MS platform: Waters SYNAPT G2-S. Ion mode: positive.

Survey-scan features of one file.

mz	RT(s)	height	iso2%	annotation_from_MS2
149.096	402	6.2e3	-
204.087	402	5.4e3	-
483.219	402	3.7e3	-
358.258	406	2.0e5	-
316.248	406	3.7e4	-
533.270	406	1.7e4	-
229.125	406	1.5e4	-
386.289	406	1.4e4	-
391.136	406	1.4e4	-
561.340	406	9.4e3	-
384.273	406	8.9e3	-
589.296	406	8.8e3	-
355.262	406	8.3e3	-
373.274	406	4.3e3	-
161.132	406	4.3e3	-
393.224	406	3.4e3	-
369.152	410	2.4e4	-
485.235	410	2.0e4	-
357.278	410	1.6e4	-
237.148	410	1.3e4	-
354.135	410	9.2e3	-
487.230	410	6.7e3	-
519.219	410	6.6e3	-
415.193	410	6.3e3	-
425.214	410	4.4e3	-
455.225	410	3.4e3	-
328.248	414	1.3e5	-
340.248	414	1.4e4	-
261.110	414	1.0e4	-
535.285	414	9.2e3	-
393.151	414	8.2e3	-
489.245	418	1.9e5	-
255.211	418	1.0e5	-	C19H27+
441.209	418	4.6e4	-
273.221	418	2.7e4	-
437.214	418	1.5e4	-
288.160	418	1.5e4	-
479.224	418	9.3e3	-
251.128	418	8.8e3	-
265.178	418	7.3e3	-
215.179	418	6.4e3	-
305.173	418	6.0e3	-
199.148	418	5.3e3	-
145.101	418	5.1e3	-
173.132	418	3.9e3	-
189.164	418	3.4e3	-
414.299	423	2.1e4	-
454.292	423	1.8e4	-
313.213	423	1.1e4	-
511.250	423	7.1e3	-
342.264	426	1.5e4	-
325.162	426	3.4e3	-
513.266	431	2.3e4	-
355.263	431	1.0e4	-
492.267	431	5.9e3	-
443.224	431	5.9e3	-
279.232	431	3.3e3	-
357.279	435	1.4e4	-
591.314	435	1.2e4	-	C30H48NaO10+
455.224	435	5.2e3	-
485.266	435	4.8e3	-
288.290	438	6.0e4	-
271.188	438	5.1e3	-
419.204	447	4.4e3	-
416.316	451	2.9e4	-
449.250	451	6.1e3	-
493.277	451	3.6e3	-
251.128	455	5.9e3	-
257.226	463	4.0e3	-
239.162	471	3.5e3	-
307.188	483	3.9e3	-
359.240	488	2.7e4	-
332.331	488	5.5e3	-
241.178	491	1.0e4	-
365.136	516	7.4e4	-
335.219	516	3.5e3	-
335.125	519	3.0e5	-
610.356	519	2.9e4	-
595.349	519	2.9e4	-
580.670	519	1.9e4	-
361.235	519	1.4e4	-
623.378	519	1.3e4	-
579.018	519	8.1e3	-
313.235	519	4.8e3	-
536.644	523	5.4e4	-
521.968	523	5.0e4	-
749.446	523	2.7e4	-
793.472	523	2.4e4	-
535.326	523	1.8e4	-
565.994	523	1.8e4	-
551.988	523	1.7e4	-
727.933	523	1.4e4	-
564.677	523	8.5e3	-
550.335	523	7.0e3	-
639.378	528	4.2e4	-
617.367	528	3.8e4	-
661.392	528	3.0e4	-
637.404	528	1.4e4	-
705.420	528	9.3e3	-
301.141	528	9.0e3	-
